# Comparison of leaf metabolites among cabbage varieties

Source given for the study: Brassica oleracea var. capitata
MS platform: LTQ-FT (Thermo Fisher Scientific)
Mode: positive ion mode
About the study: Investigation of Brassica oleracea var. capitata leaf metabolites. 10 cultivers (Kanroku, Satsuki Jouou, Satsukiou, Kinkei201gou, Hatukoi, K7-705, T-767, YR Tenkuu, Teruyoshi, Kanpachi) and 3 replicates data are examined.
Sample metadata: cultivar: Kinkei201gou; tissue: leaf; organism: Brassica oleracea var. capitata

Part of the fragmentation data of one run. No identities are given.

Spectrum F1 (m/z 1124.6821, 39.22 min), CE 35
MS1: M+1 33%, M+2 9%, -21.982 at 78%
[1106.6021, 28%]
[1105.6642, 11%]
[1096.7256, 4%]
[1066.6096, 100%]
[1065.6677, 46%]
[1038.7312, 3%]
[995.7529, 7%]
[994.8597, 4%]
[864.5765, 2%]
[863.5560, 2%]

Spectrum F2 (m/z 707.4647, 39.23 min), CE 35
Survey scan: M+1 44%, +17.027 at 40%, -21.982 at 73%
[689.4735, 4%]
[675.5040, 2%]
[613.6049, 8%]
[609.5080, 2%]
[595.4243, 100%]
[577.6454, 2%]
[539.5610, 3%]
[521.7275, 2%]
[521.0187, 2%]

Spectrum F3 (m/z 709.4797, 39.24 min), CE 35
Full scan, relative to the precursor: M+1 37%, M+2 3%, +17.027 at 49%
[691.1989, 5%]
[611.6411, 2%]
[597.4315, 100%]
[579.5202, 2%]

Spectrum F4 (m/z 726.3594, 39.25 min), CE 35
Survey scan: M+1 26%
[628.5134, 28%]
[627.5646, 100%]
[613.0411, 35%]
[609.4462, 27%]
[608.6241, 58%]
[568.5347, 20%]
[564.6064, 45%]
[563.1439, 27%]
[526.3987, 23%]
[390.3946, 20%]
[371.1001, 28%]
[353.2857, 40%]
[333.1483, 46%]
[329.2847, 22%]

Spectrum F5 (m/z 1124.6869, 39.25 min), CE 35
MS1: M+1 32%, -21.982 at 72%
[1106.6096, 25%]
[1105.6296, 17%]
[1096.6763, 4%]
[1095.6052, 2%]
[1066.6284, 100%]
[1065.6023, 80%]
[1062.6990, 2%]
[1038.6335, 4%]
[1037.7278, 3%]
[995.5619, 7%]
[994.5488, 7%]
[864.5175, 2%]
[863.6128, 2%]

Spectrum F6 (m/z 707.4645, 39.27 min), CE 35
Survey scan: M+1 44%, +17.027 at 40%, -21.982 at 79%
[613.5801, 6%]
[595.4694, 100%]
[577.3530, 4%]

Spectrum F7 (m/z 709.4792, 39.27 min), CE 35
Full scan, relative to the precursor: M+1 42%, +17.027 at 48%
[691.1803, 3%]
[611.3891, 3%]
[597.4136, 100%]

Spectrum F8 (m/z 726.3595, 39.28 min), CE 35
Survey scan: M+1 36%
[709.2046, 17%]
[708.2244, 99%]
[707.2714, 17%]
[684.9405, 31%]
[639.1555, 17%]
[635.4437, 17%]
[627.4044, 58%]
[614.4764, 16%]
[613.3087, 100%]
[609.2088, 44%]
[596.4545, 32%]
[475.8804, 18%]
[465.2664, 18%]
[405.2825, 16%]

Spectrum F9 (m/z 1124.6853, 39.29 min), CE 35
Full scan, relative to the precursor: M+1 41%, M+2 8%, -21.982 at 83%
[1106.6040, 26%]
[1105.6482, 15%]
[1096.7302, 3%]
[1095.6996, 3%]
[1066.6117, 100%]
[1065.6229, 62%]
[1038.7397, 3%]
[1037.8413, 3%]
[995.6534, 7%]
[994.6392, 5%]

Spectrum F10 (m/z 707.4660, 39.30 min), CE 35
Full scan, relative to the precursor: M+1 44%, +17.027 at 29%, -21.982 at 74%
[613.4433, 6%]
[595.5153, 100%]
[577.4969, 3%]
[539.4597, 2%]
[521.3842, 3%]

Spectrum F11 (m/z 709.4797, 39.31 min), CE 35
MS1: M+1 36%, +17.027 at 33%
[691.3697, 5%]
[611.3908, 3%]
[597.4269, 100%]
[523.6329, 3%]

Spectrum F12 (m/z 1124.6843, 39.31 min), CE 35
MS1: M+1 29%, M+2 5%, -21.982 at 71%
[1106.6594, 23%]
[1105.6738, 22%]
[1096.6714, 4%]
[1095.6582, 4%]
[1066.5913, 100%]
[1065.6326, 97%]
[1038.6150, 4%]
[1037.6755, 3%]
[995.5813, 8%]
[994.5547, 6%]
[863.5377, 3%]

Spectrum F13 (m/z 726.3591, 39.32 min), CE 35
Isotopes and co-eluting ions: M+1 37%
[708.2287, 66%]
[703.0062, 27%]
[690.2766, 58%]
[657.9556, 25%]
[628.3005, 57%]
[627.4952, 72%]
[614.5431, 100%]
[613.5954, 52%]
[595.2040, 22%]
[557.8980, 19%]
[548.3667, 31%]
[488.9698, 23%]
[332.9858, 25%]
[314.9665, 27%]

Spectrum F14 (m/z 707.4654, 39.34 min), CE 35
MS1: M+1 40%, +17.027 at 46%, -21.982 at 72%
[689.5168, 3%]
[613.5212, 10%]
[609.3532, 2%]
[595.4510, 100%]
[577.4798, 3%]
[535.4092, 2%]
[521.4451, 3%]

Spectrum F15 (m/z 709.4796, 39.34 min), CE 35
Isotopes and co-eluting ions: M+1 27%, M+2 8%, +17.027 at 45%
[691.3119, 5%]
[611.4311, 3%]
[597.4249, 100%]
[595.4818, 3%]

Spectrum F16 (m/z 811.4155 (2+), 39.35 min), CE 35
[1222.5532, 5%]
[1221.5630, 5%]
[1166.5439, 5%]
[1165.5856, 13%]
[1164.5610, 13%]
[1065.4976, 5%]
[793.7874, 7%]
[788.1458, 20%]
[737.4587, 18%]
[736.5988, 100%]
[722.6133, 12%]
[680.9848, 10%]
[680.1446, 47%]
[666.1291, 11%]

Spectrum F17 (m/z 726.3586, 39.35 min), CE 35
[708.3702, 58%]
[686.2243, 51%]
[685.3334, 21%]
[647.1370, 18%]
[628.6526, 32%]
[627.5839, 100%]
[613.4404, 44%]
[549.6922, 42%]
[531.5560, 19%]
[469.9044, 18%]
[445.1999, 20%]
[371.0378, 19%]
[369.1538, 18%]
[333.2962, 20%]

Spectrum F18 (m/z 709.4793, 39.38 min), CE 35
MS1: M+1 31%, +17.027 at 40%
[691.3395, 3%]
[611.4241, 3%]
[597.4194, 100%]
[452.8627, 3%]

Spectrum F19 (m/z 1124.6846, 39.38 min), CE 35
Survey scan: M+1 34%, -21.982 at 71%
[1106.6746, 23%]
[1105.6821, 20%]
[1096.7100, 3%]
[1095.6487, 3%]
[1067.5139, 2%]
[1066.6169, 100%]
[1065.6876, 90%]
[1038.7445, 4%]
[1037.6377, 4%]
[995.6415, 8%]
[994.5262, 8%]
[863.3867, 3%]

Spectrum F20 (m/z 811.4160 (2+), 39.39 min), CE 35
[1221.5010, 10%]
[1165.5594, 17%]
[1164.5316, 23%]
[1065.5222, 12%]
[801.6993, 7%]
[793.6255, 14%]
[788.9949, 8%]
[788.1140, 30%]
[737.0267, 100%]
[736.2994, 74%]
[722.8368, 20%]
[680.4800, 51%]
[679.7958, 43%]
[666.1052, 18%]

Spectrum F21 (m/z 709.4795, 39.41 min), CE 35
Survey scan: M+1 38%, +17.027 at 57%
[691.3316, 3%]
[611.4147, 3%]
[597.4316, 100%]
[579.2741, 2%]

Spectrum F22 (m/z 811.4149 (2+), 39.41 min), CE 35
[1221.5199, 6%]
[1165.5046, 9%]
[1164.5244, 14%]
[1065.4270, 7%]
[794.0607, 6%]
[793.1606, 7%]
[788.5681, 11%]
[787.7681, 8%]
[737.3869, 12%]
[736.5779, 100%]
[722.5723, 11%]
[680.4973, 30%]
[679.8013, 26%]
[666.1225, 13%]

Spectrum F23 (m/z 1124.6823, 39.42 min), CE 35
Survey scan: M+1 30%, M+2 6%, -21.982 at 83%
[1106.6489, 23%]
[1105.6721, 24%]
[1096.6721, 3%]
[1095.5795, 3%]
[1066.6283, 92%]
[1065.6768, 100%]
[1038.6257, 4%]
[1037.7194, 3%]
[995.5952, 7%]
[994.5212, 8%]
[863.5389, 2%]

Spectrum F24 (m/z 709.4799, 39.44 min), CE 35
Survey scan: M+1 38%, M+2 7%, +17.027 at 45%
[691.7344, 2%]
[690.9724, 3%]
[611.4445, 4%]
[597.4551, 100%]
[596.7186, 15%]
[471.3087, 2%]
[317.2641, 3%]

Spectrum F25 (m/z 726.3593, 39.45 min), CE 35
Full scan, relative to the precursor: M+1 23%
[708.4671, 47%]
[707.6148, 21%]
[685.3134, 57%]
[658.0335, 21%]
[631.6273, 27%]
[628.3071, 25%]
[627.3239, 27%]
[613.6693, 100%]
[596.3431, 52%]
[591.5545, 19%]
[564.3585, 25%]
[333.3745, 30%]
[317.2688, 62%]
[281.2104, 22%]

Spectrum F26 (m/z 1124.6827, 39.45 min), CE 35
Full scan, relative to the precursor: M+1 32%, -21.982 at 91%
[1106.6396, 25%]
[1105.6708, 21%]
[1096.6941, 4%]
[1095.6624, 3%]
[1067.5510, 2%]
[1066.5931, 100%]
[1065.6521, 90%]
[1038.6056, 5%]
[1037.6123, 3%]
[995.6270, 6%]
[994.6368, 8%]
[863.4740, 2%]

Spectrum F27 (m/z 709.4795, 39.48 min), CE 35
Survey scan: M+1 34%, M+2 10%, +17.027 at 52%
[691.4413, 3%]
[611.4532, 3%]
[597.3947, 100%]

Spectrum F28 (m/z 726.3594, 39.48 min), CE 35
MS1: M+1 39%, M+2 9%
[708.2894, 41%]
[707.5821, 23%]
[628.7012, 62%]
[627.4054, 65%]
[614.2785, 39%]
[613.4265, 100%]
[610.3515, 24%]
[606.4522, 48%]
[564.6948, 38%]
[470.2272, 40%]
[465.0615, 43%]
[334.0830, 24%]
[332.1753, 31%]
[325.2432, 25%]

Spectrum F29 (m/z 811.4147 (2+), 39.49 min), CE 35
[1222.5134, 6%]
[1221.5403, 5%]
[1165.5344, 11%]
[1164.5137, 15%]
[1065.4919, 7%]
[793.2183, 7%]
[788.5919, 17%]
[787.7787, 11%]
[737.4080, 17%]
[736.6246, 100%]
[722.7020, 11%]
[680.9857, 9%]
[680.1200, 51%]
[666.1545, 14%]

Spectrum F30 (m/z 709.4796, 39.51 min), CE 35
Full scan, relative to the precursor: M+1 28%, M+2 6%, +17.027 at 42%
[691.2628, 4%]
[611.5497, 2%]
[597.6033, 100%]
[596.8868, 26%]
[579.4344, 3%]

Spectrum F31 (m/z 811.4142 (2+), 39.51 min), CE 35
[1221.6379, 9%]
[1165.5317, 21%]
[1164.5088, 24%]
[1065.4768, 12%]
[793.9938, 10%]
[793.0851, 8%]
[789.0160, 8%]
[788.1854, 25%]
[737.0196, 100%]
[736.3170, 74%]
[722.7077, 20%]
[680.9556, 13%]
[680.1349, 65%]
[666.1099, 18%]

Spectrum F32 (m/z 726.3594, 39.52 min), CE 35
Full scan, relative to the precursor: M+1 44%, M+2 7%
[708.3441, 40%]
[677.8471, 15%]
[646.5081, 22%]
[627.2612, 46%]
[625.4283, 20%]
[613.3491, 100%]
[584.4099, 18%]
[557.2625, 15%]
[464.1099, 20%]
[444.3779, 14%]
[413.4573, 27%]
[360.3498, 13%]
[334.2316, 25%]
[333.0447, 46%]

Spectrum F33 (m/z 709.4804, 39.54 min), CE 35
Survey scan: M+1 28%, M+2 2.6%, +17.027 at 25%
[691.2762, 4%]
[611.4931, 2%]
[597.5472, 100%]
[596.9296, 15%]
[579.4857, 2%]
[317.3755, 3%]

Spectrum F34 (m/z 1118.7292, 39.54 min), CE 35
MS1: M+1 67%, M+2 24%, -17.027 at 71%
[1100.9238, 33%]
[1100.1389, 88%]
[1045.6229, 43%]
[1008.4266, 100%]
[954.9557, 69%]
[897.7891, 32%]
[877.1067, 71%]

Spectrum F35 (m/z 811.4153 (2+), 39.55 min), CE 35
[1221.5520, 7%]
[1165.5360, 13%]
[1164.4685, 14%]
[1065.4342, 5%]
[801.7545, 6%]
[793.6730, 7%]
[788.1820, 19%]
[737.4542, 21%]
[736.6210, 100%]
[727.8995, 5%]
[722.7208, 12%]
[681.0054, 8%]
[680.1246, 47%]
[666.1351, 11%]

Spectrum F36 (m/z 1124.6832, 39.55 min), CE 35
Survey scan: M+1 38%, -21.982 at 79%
[1106.6215, 25%]
[1105.6469, 21%]
[1096.6511, 3%]
[1095.5455, 2%]
[1066.6418, 100%]
[1065.6643, 93%]
[1038.6771, 4%]
[1037.6628, 4%]
[995.5986, 8%]
[994.5948, 8%]
[863.4561, 2%]

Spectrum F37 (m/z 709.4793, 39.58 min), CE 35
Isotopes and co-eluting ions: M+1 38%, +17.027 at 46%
[691.5496, 2%]
[611.3931, 3%]
[597.5085, 100%]
[596.7806, 7%]
[579.3167, 2%]

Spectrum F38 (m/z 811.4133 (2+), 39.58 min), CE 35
[1222.5967, 6%]
[1165.6117, 12%]
[1164.5570, 15%]
[801.6718, 6%]
[793.9673, 6%]
[788.6204, 11%]
[787.8316, 9%]
[737.4472, 18%]
[736.5663, 100%]
[723.0089, 9%]
[722.3462, 7%]
[680.5124, 26%]
[679.7822, 26%]
[666.0912, 12%]

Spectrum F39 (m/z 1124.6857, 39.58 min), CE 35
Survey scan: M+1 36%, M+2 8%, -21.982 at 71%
[1106.6340, 27%]
[1105.6597, 14%]
[1096.6937, 3%]
[1095.5811, 3%]
[1067.5688, 2%]
[1066.5986, 100%]
[1065.6726, 64%]
[1038.6327, 4%]
[1037.6057, 2%]
[995.5811, 7%]
[994.5730, 5%]
[864.5897, 2%]

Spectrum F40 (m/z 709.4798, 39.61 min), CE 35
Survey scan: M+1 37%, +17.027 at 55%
[691.2952, 5%]
[611.3898, 2%]
[597.4964, 100%]
[579.4972, 2%]

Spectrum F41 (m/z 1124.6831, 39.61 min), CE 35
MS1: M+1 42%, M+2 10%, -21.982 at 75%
[1106.7080, 24%]
[1105.7656, 11%]
[1096.6384, 4%]
[1067.6163, 2%]
[1066.6289, 100%]
[1065.6255, 43%]
[1038.6660, 5%]
[995.6364, 6%]
[994.5076, 4%]
[864.5287, 3%]

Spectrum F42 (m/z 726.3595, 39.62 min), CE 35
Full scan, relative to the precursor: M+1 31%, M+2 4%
[716.7797, 14%]
[679.4595, 12%]
[639.6951, 23%]
[636.0814, 33%]
[631.6618, 28%]
[628.3906, 100%]
[627.4789, 56%]
[614.7162, 22%]
[613.3828, 37%]
[470.3957, 15%]
[456.1934, 16%]
[334.1876, 20%]
[333.4085, 37%]
[332.7065, 15%]

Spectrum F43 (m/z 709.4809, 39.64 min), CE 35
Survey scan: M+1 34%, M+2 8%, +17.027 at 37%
[691.1469, 2%]
[597.3876, 100%]
[595.6752, 2%]

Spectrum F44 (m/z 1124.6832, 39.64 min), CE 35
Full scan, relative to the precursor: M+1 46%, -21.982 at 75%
[1106.6514, 24%]
[1105.7798, 10%]
[1096.5720, 4%]
[1067.6656, 2%]
[1066.6023, 100%]
[1065.6526, 36%]
[1038.6707, 4%]
[995.6875, 7%]
[994.7175, 4%]

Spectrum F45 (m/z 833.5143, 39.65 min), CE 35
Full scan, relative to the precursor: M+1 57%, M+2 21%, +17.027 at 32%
[823.7955, 32%]
[815.1473, 38%]
[810.4798, 68%]
[809.5008, 59%]
[808.5919, 37%]
[759.8943, 26%]
[758.9771, 20%]
[751.1546, 28%]
[737.1643, 15%]
[721.4665, 15%]
[606.3442, 17%]
[597.4798, 17%]
[573.3371, 100%]
[317.2886, 19%]

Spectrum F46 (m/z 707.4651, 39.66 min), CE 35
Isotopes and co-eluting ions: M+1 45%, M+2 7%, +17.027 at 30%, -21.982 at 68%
[689.3013, 4%]
[613.5993, 6%]
[609.1939, 2%]
[595.4188, 100%]
[577.4933, 4%]
[559.4399, 2%]

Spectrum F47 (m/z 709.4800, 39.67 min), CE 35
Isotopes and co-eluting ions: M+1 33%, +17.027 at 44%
[691.5096, 6%]
[611.3278, 5%]
[597.5927, 100%]
[596.9538, 18%]
[579.4505, 2%]
[523.4221, 3%]
[453.3663, 3%]

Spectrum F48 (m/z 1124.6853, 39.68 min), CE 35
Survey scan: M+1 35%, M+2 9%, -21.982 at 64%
[1106.6018, 27%]
[1105.6014, 19%]
[1096.6559, 4%]
[1095.5881, 2%]
[1067.6285, 3%]
[1066.6277, 100%]
[1065.6001, 83%]
[1062.7224, 3%]
[1038.7102, 4%]
[1037.5781, 3%]
[995.6194, 6%]
[994.8406, 6%]
[864.4802, 3%]

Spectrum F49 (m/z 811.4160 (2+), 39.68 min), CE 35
[1221.5682, 6%]
[1165.5607, 12%]
[1164.5724, 16%]
[1065.4952, 6%]
[801.6381, 5%]
[793.6052, 8%]
[788.4431, 16%]
[787.8032, 8%]
[737.4258, 22%]
[736.6226, 100%]
[722.7225, 13%]
[680.9776, 9%]
[680.1385, 49%]
[666.1190, 14%]

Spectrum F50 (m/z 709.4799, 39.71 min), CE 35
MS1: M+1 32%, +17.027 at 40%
[691.2307, 5%]
[611.5184, 3%]
[597.4485, 100%]
[596.3929, 7%]

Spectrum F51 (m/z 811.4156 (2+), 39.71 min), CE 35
[1222.5638, 7%]
[1165.5546, 15%]
[1164.5544, 14%]
[1066.4889, 7%]
[1065.4829, 7%]
[793.9376, 8%]
[788.2333, 20%]
[737.4922, 25%]
[736.6345, 100%]
[723.1538, 11%]
[681.0581, 11%]
[680.1817, 57%]
[666.5115, 9%]
[665.8318, 6%]

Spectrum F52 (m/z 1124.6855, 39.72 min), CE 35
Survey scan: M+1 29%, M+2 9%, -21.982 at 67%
[1106.6075, 26%]
[1105.6311, 22%]
[1096.7019, 4%]
[1095.6868, 4%]
[1066.6342, 99%]
[1065.7056, 100%]
[1038.6714, 5%]
[1037.6313, 4%]
[995.5950, 6%]
[994.5651, 8%]
[898.5730, 2%]
[864.5752, 2%]
[863.4485, 2%]

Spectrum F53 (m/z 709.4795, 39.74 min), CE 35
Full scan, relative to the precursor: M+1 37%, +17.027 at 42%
[691.2665, 5%]
[611.4603, 2%]
[597.4929, 100%]
[579.3769, 2%]

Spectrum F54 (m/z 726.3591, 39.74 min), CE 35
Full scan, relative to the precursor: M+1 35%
[708.4777, 42%]
[690.4802, 22%]
[685.1044, 72%]
[668.9981, 34%]
[628.8620, 91%]
[627.5299, 84%]
[614.7593, 28%]
[613.4302, 100%]
[605.6050, 37%]
[577.3484, 48%]
[445.1520, 29%]
[364.2943, 29%]
[335.1919, 93%]
[303.2446, 35%]

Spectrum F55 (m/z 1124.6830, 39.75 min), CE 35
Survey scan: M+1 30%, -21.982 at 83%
[1106.6636, 24%]
[1105.8923, 11%]
[1096.7311, 3%]
[1095.8121, 3%]
[1066.6042, 100%]
[1065.5825, 41%]
[1038.6370, 3%]
[995.5300, 7%]
[994.6080, 4%]

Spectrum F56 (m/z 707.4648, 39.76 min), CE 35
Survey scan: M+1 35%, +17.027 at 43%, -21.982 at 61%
[689.4083, 3%]
[675.4188, 2%]
[613.6041, 5%]
[609.3701, 2%]
[595.5467, 100%]
[521.4511, 5%]

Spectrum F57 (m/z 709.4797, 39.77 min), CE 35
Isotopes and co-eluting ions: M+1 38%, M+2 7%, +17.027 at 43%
[611.3127, 3%]
[597.3781, 100%]

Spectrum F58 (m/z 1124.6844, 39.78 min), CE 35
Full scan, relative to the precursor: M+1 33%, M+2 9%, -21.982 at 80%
[1106.6649, 26%]
[1105.6370, 11%]
[1096.7036, 4%]
[1095.5739, 2%]
[1066.6392, 100%]
[1065.6593, 54%]
[1038.7314, 3%]
[1037.6975, 3%]
[995.6111, 9%]
[994.5546, 5%]

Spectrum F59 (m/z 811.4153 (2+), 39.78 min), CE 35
[1166.6233, 5%]
[1165.5317, 14%]
[1164.4756, 13%]
[1066.4988, 5%]
[793.1530, 5%]
[788.2173, 18%]
[737.5029, 21%]
[736.6262, 100%]
[728.1316, 6%]
[722.7103, 13%]
[681.0387, 10%]
[680.1084, 43%]
[666.5098, 10%]
[665.8585, 6%]

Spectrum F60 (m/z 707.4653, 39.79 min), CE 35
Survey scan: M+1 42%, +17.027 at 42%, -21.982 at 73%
[689.3705, 3%]
[613.5709, 4%]
[609.3470, 4%]
[595.5107, 100%]
[539.4186, 5%]
[521.3239, 6%]

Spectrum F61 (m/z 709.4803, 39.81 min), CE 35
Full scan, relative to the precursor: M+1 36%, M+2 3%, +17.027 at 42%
[691.3636, 3%]
[597.4066, 100%]
[579.2321, 3%]

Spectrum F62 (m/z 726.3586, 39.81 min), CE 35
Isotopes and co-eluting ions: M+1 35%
[708.6293, 28%]
[707.7304, 38%]
[669.0008, 16%]
[628.5008, 36%]
[627.6672, 65%]
[614.4385, 100%]
[613.4192, 69%]
[596.2413, 39%]
[595.4092, 16%]
[578.4954, 21%]
[370.3627, 19%]
[333.2853, 21%]
[315.3095, 26%]
[313.2314, 27%]

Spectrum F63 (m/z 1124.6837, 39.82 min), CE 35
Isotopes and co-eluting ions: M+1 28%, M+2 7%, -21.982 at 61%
[1106.6350, 24%]
[1105.6914, 22%]
[1096.7124, 3%]
[1095.6536, 4%]
[1066.6208, 91%]
[1065.6665, 100%]
[1038.7111, 4%]
[1037.6470, 3%]
[995.5618, 6%]
[994.5046, 8%]
[864.5187, 2%]
[863.5664, 3%]

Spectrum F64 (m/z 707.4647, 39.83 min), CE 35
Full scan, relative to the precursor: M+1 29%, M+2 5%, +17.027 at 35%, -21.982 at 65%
[689.3825, 2%]
[613.5555, 6%]
[609.4310, 4%]
[595.4080, 100%]
[577.5584, 4%]
[521.4832, 6%]
[503.5065, 2%]

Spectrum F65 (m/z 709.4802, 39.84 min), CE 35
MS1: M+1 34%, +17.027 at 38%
[611.3690, 2%]
[597.4305, 100%]

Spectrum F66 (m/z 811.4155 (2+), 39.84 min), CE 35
[1222.6079, 10%]
[1165.5691, 20%]
[1164.5518, 17%]
[1066.5115, 8%]
[801.9765, 7%]
[793.6102, 10%]
[788.2475, 25%]
[737.8597, 7%]
[737.0859, 100%]
[736.4791, 63%]
[722.9111, 21%]
[680.9870, 19%]
[680.1524, 78%]
[666.1375, 16%]

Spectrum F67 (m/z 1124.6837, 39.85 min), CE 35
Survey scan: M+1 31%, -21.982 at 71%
[1106.6659, 25%]
[1105.7107, 24%]
[1096.7351, 3%]
[1095.6458, 4%]
[1066.6230, 100%]
[1065.6879, 99%]
[1038.6423, 4%]
[1037.6265, 4%]
[995.5732, 7%]
[994.6106, 9%]
[898.4707, 2%]
[863.5155, 3%]

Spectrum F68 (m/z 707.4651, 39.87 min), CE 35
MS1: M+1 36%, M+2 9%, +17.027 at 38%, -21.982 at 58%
[689.2552, 6%]
[613.4544, 9%]
[595.5463, 100%]
[559.6575, 3%]
[521.4655, 3%]

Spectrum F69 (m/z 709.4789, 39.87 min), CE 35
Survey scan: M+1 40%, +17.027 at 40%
[691.4144, 4%]
[611.4440, 3%]
[597.4675, 100%]
[596.7421, 18%]
[579.4576, 2%]

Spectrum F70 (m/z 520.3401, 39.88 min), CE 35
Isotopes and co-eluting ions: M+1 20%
[502.3073, 100%]
[184.0462, 41%]

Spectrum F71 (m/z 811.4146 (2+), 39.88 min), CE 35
[1222.6343, 7%]
[1221.6230, 6%]
[1165.5386, 15%]
[1164.4932, 12%]
[1065.4943, 9%]
[793.8788, 6%]
[788.5671, 20%]
[787.8786, 6%]
[737.4750, 26%]
[736.6504, 100%]
[722.6990, 14%]
[681.0511, 11%]
[680.1094, 56%]
[666.0189, 14%]

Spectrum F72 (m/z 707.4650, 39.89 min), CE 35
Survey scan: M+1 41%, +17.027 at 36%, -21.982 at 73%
[689.3270, 2%]
[613.5161, 5%]
[609.4335, 3%]
[595.4632, 100%]
[521.5163, 2%]

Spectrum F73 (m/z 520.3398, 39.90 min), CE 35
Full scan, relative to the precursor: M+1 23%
[502.3148, 100%]
[184.1543, 36%]

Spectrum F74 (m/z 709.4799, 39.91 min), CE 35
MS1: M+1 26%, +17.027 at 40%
[691.3455, 2%]
[611.4166, 4%]
[597.5468, 100%]
[596.3386, 13%]
[579.6557, 2%]

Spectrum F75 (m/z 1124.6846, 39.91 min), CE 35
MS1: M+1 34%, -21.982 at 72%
[1106.6514, 25%]
[1105.6367, 23%]
[1096.6317, 4%]
[1095.6053, 3%]
[1067.5962, 2%]
[1066.6434, 100%]
[1065.6804, 99%]
[1038.6962, 4%]
[1037.5916, 3%]
[995.6056, 7%]
[994.5796, 8%]
[899.6056, 2%]
[898.5586, 3%]
[863.5193, 2%]

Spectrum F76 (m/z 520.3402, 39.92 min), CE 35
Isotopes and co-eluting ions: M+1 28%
[502.3742, 100%]
[184.0358, 35%]

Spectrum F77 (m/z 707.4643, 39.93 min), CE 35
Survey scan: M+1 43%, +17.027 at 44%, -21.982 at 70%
[689.4623, 3%]
[613.5512, 3%]
[609.5358, 3%]
[595.5393, 100%]
[577.4219, 4%]
[539.6092, 2%]
[521.5332, 2%]

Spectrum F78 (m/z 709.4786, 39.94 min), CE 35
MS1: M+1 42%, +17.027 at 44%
[691.4276, 4%]
[597.4060, 100%]
[596.1790, 14%]
[579.0456, 2%]

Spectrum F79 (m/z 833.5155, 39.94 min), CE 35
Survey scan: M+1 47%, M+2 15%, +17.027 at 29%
[815.4760, 13%]
[810.3007, 12%]
[809.4172, 100%]
[792.3635, 15%]
[759.5087, 36%]
[758.7089, 27%]
[681.5701, 9%]
[678.0056, 12%]
[576.9229, 13%]
[573.4506, 77%]
[555.2843, 9%]
[497.4676, 10%]
[496.4127, 9%]
[261.0569, 15%]

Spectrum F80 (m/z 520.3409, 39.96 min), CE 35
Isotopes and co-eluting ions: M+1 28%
[502.3311, 100%]
[184.0838, 37%]

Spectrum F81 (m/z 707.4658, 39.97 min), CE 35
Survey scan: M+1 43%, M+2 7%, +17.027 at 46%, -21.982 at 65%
[689.3680, 4%]
[675.4002, 2%]
[613.5269, 4%]
[609.3385, 2%]
[595.4547, 100%]
[577.4504, 2%]
[521.4190, 2%]

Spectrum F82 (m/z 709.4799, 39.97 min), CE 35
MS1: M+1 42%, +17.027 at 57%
[691.1926, 3%]
[611.3404, 3%]
[597.4449, 100%]
[579.4975, 3%]

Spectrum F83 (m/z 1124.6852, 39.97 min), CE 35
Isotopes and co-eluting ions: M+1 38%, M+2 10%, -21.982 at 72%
[1106.6149, 26%]
[1105.6678, 10%]
[1096.6941, 4%]
[1066.6058, 100%]
[1065.6238, 47%]
[1038.6833, 3%]
[995.5844, 6%]
[994.5217, 3%]

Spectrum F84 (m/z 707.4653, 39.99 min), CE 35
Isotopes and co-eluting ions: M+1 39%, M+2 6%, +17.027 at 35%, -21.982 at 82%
[689.4794, 4%]
[613.3976, 8%]
[595.4658, 100%]
[577.4550, 3%]
[559.7133, 4%]
[539.5593, 3%]
[521.2369, 6%]

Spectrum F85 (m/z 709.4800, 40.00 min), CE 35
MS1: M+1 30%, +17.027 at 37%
[691.4657, 5%]
[611.5207, 4%]
[597.4451, 100%]
[579.4689, 2%]

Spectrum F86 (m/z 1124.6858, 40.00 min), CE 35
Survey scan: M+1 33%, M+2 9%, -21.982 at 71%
[1106.6581, 26%]
[1105.6785, 20%]
[1096.6119, 4%]
[1095.6548, 4%]
[1066.6003, 100%]
[1065.6536, 84%]
[1038.6735, 4%]
[1037.6174, 3%]
[995.5900, 6%]
[994.5488, 7%]
[864.5713, 2%]
[863.5629, 2%]

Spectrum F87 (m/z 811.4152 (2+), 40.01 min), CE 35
[1221.5769, 6%]
[1165.5479, 11%]
[1164.5221, 13%]
[1065.3870, 6%]
[793.2218, 6%]
[788.4944, 11%]
[787.7766, 10%]
[737.4653, 18%]
[736.6022, 100%]
[723.0327, 9%]
[722.2985, 5%]
[680.9745, 8%]
[680.0723, 48%]
[666.0791, 12%]

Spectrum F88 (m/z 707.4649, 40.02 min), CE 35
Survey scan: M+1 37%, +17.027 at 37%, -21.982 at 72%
[675.4477, 2%]
[613.3976, 6%]
[609.3808, 4%]
[595.4822, 100%]
[577.4388, 5%]
[539.2805, 4%]
[521.4608, 3%]
[429.0498, 2%]
[411.3640, 2%]

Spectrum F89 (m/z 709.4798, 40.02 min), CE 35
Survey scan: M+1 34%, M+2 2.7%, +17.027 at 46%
[691.2440, 3%]
[597.4536, 100%]
[596.4376, 13%]
[397.1023, 2%]
[317.2247, 3%]

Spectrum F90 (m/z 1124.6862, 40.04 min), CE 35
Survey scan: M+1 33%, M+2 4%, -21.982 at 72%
[1106.6699, 25%]
[1105.6820, 21%]
[1096.6462, 4%]
[1095.6294, 3%]
[1066.6407, 100%]
[1065.6973, 99%]
[1038.6530, 4%]
[1037.6570, 3%]
[995.7019, 8%]
[994.5955, 7%]
[863.4974, 3%]

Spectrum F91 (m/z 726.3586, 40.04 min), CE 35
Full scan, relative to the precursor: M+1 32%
[707.2714, 44%]
[627.5336, 68%]
[614.7040, 23%]
[613.4047, 100%]
[612.5952, 24%]
[609.3535, 26%]
[584.7853, 30%]
[516.0867, 23%]
[488.2084, 28%]
[428.3962, 32%]
[371.4277, 26%]
[333.9899, 23%]
[329.1463, 22%]
[305.3774, 33%]
